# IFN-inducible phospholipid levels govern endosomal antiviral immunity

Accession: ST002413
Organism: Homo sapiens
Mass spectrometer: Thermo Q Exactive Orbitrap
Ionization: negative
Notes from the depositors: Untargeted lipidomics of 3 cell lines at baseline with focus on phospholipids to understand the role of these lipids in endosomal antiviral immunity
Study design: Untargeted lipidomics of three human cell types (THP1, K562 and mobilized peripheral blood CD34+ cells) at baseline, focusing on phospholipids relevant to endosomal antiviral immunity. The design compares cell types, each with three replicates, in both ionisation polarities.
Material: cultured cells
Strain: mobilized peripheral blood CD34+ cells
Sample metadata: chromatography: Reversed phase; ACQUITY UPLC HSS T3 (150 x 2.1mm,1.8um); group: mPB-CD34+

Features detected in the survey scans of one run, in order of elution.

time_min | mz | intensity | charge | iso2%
5.58 | 371.1256 | 8.2e3 | - | -
5.58 | 239.9134 | 7.0e3 | - | -
5.58 | 201.8592 | 5.0e3 | - | -
5.60 | 570.1342 | 4.5e3 | - | -
5.60 | 272.2324 | 5.0e3 | - | -
5.60 | 223.1708 | 4.6e3 | - | -
5.60 | 182.8566 | 4.5e3 | - | -
5.60 | 431.2456 | 4.5e3 | - | -
5.62 | 438.1797 | 7.8e3 | - | -
5.62 | 179.8601 | 5.3e3 | - | -
5.62 | 242.8736 | 4.2e3 | - | -
5.62 | 240.2058 | 4.1e3 | - | -
5.62 | 481.1258 | 3.8e3 | - | -
5.63 | 555.3041 | 5.6e3 | - | -
5.63 | 311.1361 | 5.6e3 | - | -
5.63 | 209.8501 | 5.1e3 | - | -
5.63 | 150.8891 | 4.5e3 | - | -
5.63 | 211.0636 | 4.5e3 | - | -
5.63 | 435.2052 | 4.2e3 | - | -
5.63 | 167.1074 | 4.1e3 | - | -
5.63 | 206.8510 | 3.8e3 | - | -
5.64 | 150.0668 | 1.8e4 | - | -
5.64 | 509.2988 | 1.5e4 | - | -
5.64 | 268.2373 | 4.5e3 | - | -
5.64 | 436.1400 | 4.1e3 | - | -
5.64 | 238.9489 | 4.0e3 | - | -
5.64 | 210.9316 | 3.9e3 | - | -
5.65 | 297.1454 | 3.8e3 | - | -
5.66 | 197.0821 | 3.9e3 | - | -
5.66 | 193.0871 | 5.3e3 | - | -
5.66 | 284.2325 | 4.1e3 | - | -
5.68 | 225.1250 | 4.8e3 | - | -
5.68 | 309.2814 | 4.3e3 | - | -
5.68 | 270.9436 | 4.0e3 | - | -
5.69 | 713.1852 | 7.5e3 | - | -
5.69 | 204.1145 | 5.1e3 | - | -
5.69 | 206.9805 | 4.0e3 | - | -
5.70 | 214.1533 | 4.8e3 | - | -
5.72 | 313.0799 | 3.6e4 | 1 | 17
5.72 | 297.0484 | 1.3e4 | - | -
5.74 | 243.1609 | 4.9e3 | - | -
5.75 | 1465.9698 | 5.4e3 | - | -
5.75 | 221.1552 | 4.0e3 | - | -
5.77 | 595.2913 | 7.2e3 | - | -
5.78 | 239.1660 | 8.5e3 | - | -
5.78 | 531.2751 | 4.3e3 | - | -
5.78 | 195.1140 | 3.8e3 | - | -
5.80 | 181.9471 | 4.1e3 | - | -
5.80 | 285.2449 | 4.1e3 | - | -
5.82 | 238.9488 | 4.5e3 | - | -
5.83 | 154.0981 | 4.0e3 | - | -
5.84 | 311.1881 | 5.2e3 | - | -
5.84 | 1465.9714 | 4.4e3 | - | -
5.84 | 157.0614 | 4.0e3 | - | -
5.85 | 338.1892 | 7.2e3 | - | -
5.85 | 182.8615 | 4.2e3 | - | -
5.85 | 166.9934 | 4.1e3 | - | -
5.85 | 317.9780 | 4.1e3 | - | -
5.85 | 385.9659 | 4.0e3 | - | -
5.88 | 217.0196 | 5.5e3 | - | -
5.89 | 324.1561 | 6.1e3 | - | -
5.89 | 251.2025 | 4.6e3 | - | -
5.91 | 529.3076 | 3.8e4 | 1 | -
5.91 | 194.0937 | 4.0e3 | - | -
5.91 | 328.9857 | 3.9e3 | - | -
5.92 | 285.2447 | 4.0e3 | - | -
5.92 | 466.9710 | 3.8e3 | - | -
5.93 | 228.1691 | 5.7e3 | - | -
5.94 | 573.3340 | 2.0e4 | 1 | -
5.94 | 617.3604 | 1.2e4 | - | -
5.94 | 248.1412 | 4.7e3 | - | -
5.95 | 323.1912 | 3.1e4 | 1 | -
5.95 | 335.1913 | 1.2e4 | - | -
5.95 | 661.3867 | 5.7e3 | - | -
5.95 | 296.2325 | 5.1e3 | - | -
5.95 | 271.1927 | 4.6e3 | - | -
5.95 | 366.9950 | 4.5e3 | - | -
5.95 | 171.0272 | 4.3e3 | - | -
5.96 | 531.2748 | 8.1e3 | - | -
5.96 | 237.9510 | 5.3e3 | - | -
5.96 | 311.1883 | 5.1e3 | - | -
5.96 | 209.0046 | 4.5e3 | - | -
5.96 | 370.9522 | 4.4e3 | - | -
5.96 | 200.1374 | 4.3e3 | - | -
5.96 | 178.8803 | 4.2e3 | - | -
5.96 | 705.4136 | 4.1e3 | - | -
5.98 | 311.1513 | 5.0e3 | - | -
5.98 | 339.3282 | 5.0e3 | - | -
5.98 | 150.0555 | 4.8e3 | - | -
5.99 | 213.1136 | 5.3e3 | - | -
5.99 | 234.9824 | 4.1e3 | - | -
5.99 | 153.0552 | 3.8e3 | - | -
6.00 | 378.1584 | 1.9e4 | - | -
6.00 | 150.0667 | 1.7e4 | - | -
6.00 | 375.1838 | 7.4e3 | - | -
6.00 | 241.1201 | 4.7e3 | - | -
6.00 | 788.5481 | 4.5e3 | - | -
6.00 | 210.9317 | 4.5e3 | - | -
6.00 | 198.1137 | 4.3e3 | - | -
6.00 | 191.0939 | 4.3e3 | - | -
6.00 | 202.0987 | 4.0e3 | - | -
6.01 | 361.1684 | 4.6e3 | - | -
6.01 | 296.2609 | 4.1e3 | - | -
6.02 | 337.1859 | 3.3e4 | - | -
6.02 | 403.1292 | 5.9e3 | - | -
6.02 | 255.2227 | 4.9e3 | - | -
6.02 | 192.1144 | 4.8e3 | - | -
6.02 | 184.0978 | 4.1e3 | - | -
6.03 | 247.1712 | 7.6e3 | - | -
6.03 | 269.1518 | 4.3e3 | - | -
6.04 | 543.3201 | 4.8e3 | - | -
6.04 | 553.1793 | 4.5e3 | - | -
6.04 | 211.9296 | 4.3e3 | - | -
6.04 | 352.9791 | 4.1e3 | - | -
6.04 | 293.2136 | 4.0e3 | - | -
6.04 | 389.1812 | 3.8e3 | - | -
6.05 | 491.3612 | 4.0e3 | - | -
6.05 | 166.9934 | 3.8e3 | - | -
6.06 | 301.2394 | 4.7e3 | - | -
6.06 | 475.2007 | 4.6e3 | - | -
6.06 | 209.1298 | 4.4e3 | - | -
6.06 | 216.9979 | 3.8e3 | - | -
6.07 | 297.1453 | 4.0e3 | - | -
6.08 | 415.3194 | 3.6e4 | 1 | -
6.08 | 243.9001 | 8.1e3 | - | -
6.08 | 182.8615 | 5.4e3 | - | -
6.08 | 447.1816 | 5.2e3 | - | -
6.08 | 325.2396 | 4.7e3 | - | -
6.08 | 244.8979 | 4.2e3 | - | -
6.09 | 489.1924 | 1.3e4 | 1 | -
6.09 | 483.1751 | 1.0e4 | - | -
6.09 | 465.1474 | 7.3e3 | - | -
6.09 | 488.1308 | 6.2e3 | - | -
6.09 | 409.1473 | 6.2e3 | - | -
6.09 | 387.0279 | 5.5e3 | - | -
6.09 | 211.0635 | 5.5e3 | - | -
6.09 | 325.7960 | 5.5e3 | - | -
6.09 | 1465.9710 | 5.2e3 | - | -
6.09 | 452.9556 | 4.9e3 | - | -
6.09 | 358.9966 | 4.7e3 | - | -
6.09 | 543.1643 | 4.4e3 | - | -
6.09 | 165.0190 | 4.0e3 | - | -
6.09 | 160.0724 | 3.9e3 | - | -
6.11 | 383.1447 | 2.2e4 | 1 | 34
6.11 | 295.2292 | 1.8e4 | - | -
6.11 | 347.2450 | 1.1e4 | - | -
6.11 | 177.8598 | 8.5e3 | - | -
6.11 | 258.9016 | 6.5e3 | - | -
6.11 | 501.1489 | 6.3e3 | - | -
6.11 | 217.8786 | 5.6e3 | - | -
6.11 | 210.8489 | 5.4e3 | - | -
6.11 | 584.1505 | 5.1e3 | - | -
6.11 | 255.0887 | 4.6e3 | - | -
6.11 | 509.1496 | 4.3e3 | - | -
6.11 | 265.1819 | 4.3e3 | - | -
6.11 | 228.1611 | 3.8e3 | - | -
6.12 | 183.0115 | 2.5e4 | - | -
6.12 | 489.2289 | 9.5e3 | - | -
6.12 | 381.1146 | 7.9e3 | - | -
6.12 | 503.1481 | 6.6e3 | - | -
6.12 | 186.1580 | 6.3e3 | - | -
6.12 | 583.1520 | 5.7e3 | - | -
6.12 | 215.1293 | 5.1e3 | - | -
6.12 | 437.1994 | 5.1e3 | - | -
6.12 | 709.4319 | 4.7e3 | - | -
6.12 | 570.1347 | 4.1e3 | - | -
6.12 | 659.3444 | 4.0e3 | - | -
6.12 | 557.1798 | 3.9e3 | - | -
6.13 | 651.3786 | 9.8e3 | 1 | -
6.13 | 426.1378 | 7.8e3 | - | -
6.13 | 469.1595 | 7.2e3 | - | -
6.13 | 502.1468 | 6.5e3 | - | -
6.13 | 271.0859 | 5.9e3 | - | -
6.13 | 299.2241 | 5.7e3 | - | -
6.13 | 192.9114 | 5.6e3 | - | -
6.13 | 450.1561 | 5.4e3 | - | -
6.13 | 179.8601 | 5.3e3 | - | -
6.13 | 468.1222 | 4.8e3 | - | -
6.13 | 172.8300 | 4.6e3 | - | -
6.13 | 191.0564 | 3.9e3 | - | -
6.13 | 487.1329 | 3.8e3 | - | -
6.14 | 425.1116 | 1.5e4 | 1 | -
6.14 | 673.3608 | 1.4e4 | 1 | -
6.14 | 465.1039 | 1.1e4 | - | -
6.14 | 237.8718 | 7.6e3 | - | -
6.14 | 409.1681 | 7.5e3 | - | -
6.14 | 223.0204 | 6.7e3 | - | -
6.14 | 571.1960 | 6.3e3 | - | -
6.14 | 445.1455 | 5.5e3 | - | -
6.14 | 341.2710 | 5.3e3 | - | -
6.14 | 465.1296 | 5.2e3 | - | -
6.14 | 569.1367 | 5.0e3 | - | -
6.14 | 207.1141 | 4.6e3 | - | -
6.14 | 221.0824 | 4.4e3 | - | -
6.14 | 205.1600 | 4.4e3 | - | -
6.15 | 394.1764 | 1.3e4 | - | -
6.15 | 492.1673 | 8.3e3 | - | -
6.15 | 423.1632 | 8.0e3 | - | -
6.15 | 594.3436 | 6.3e3 | - | -
6.15 | 325.2508 | 6.0e3 | - | -
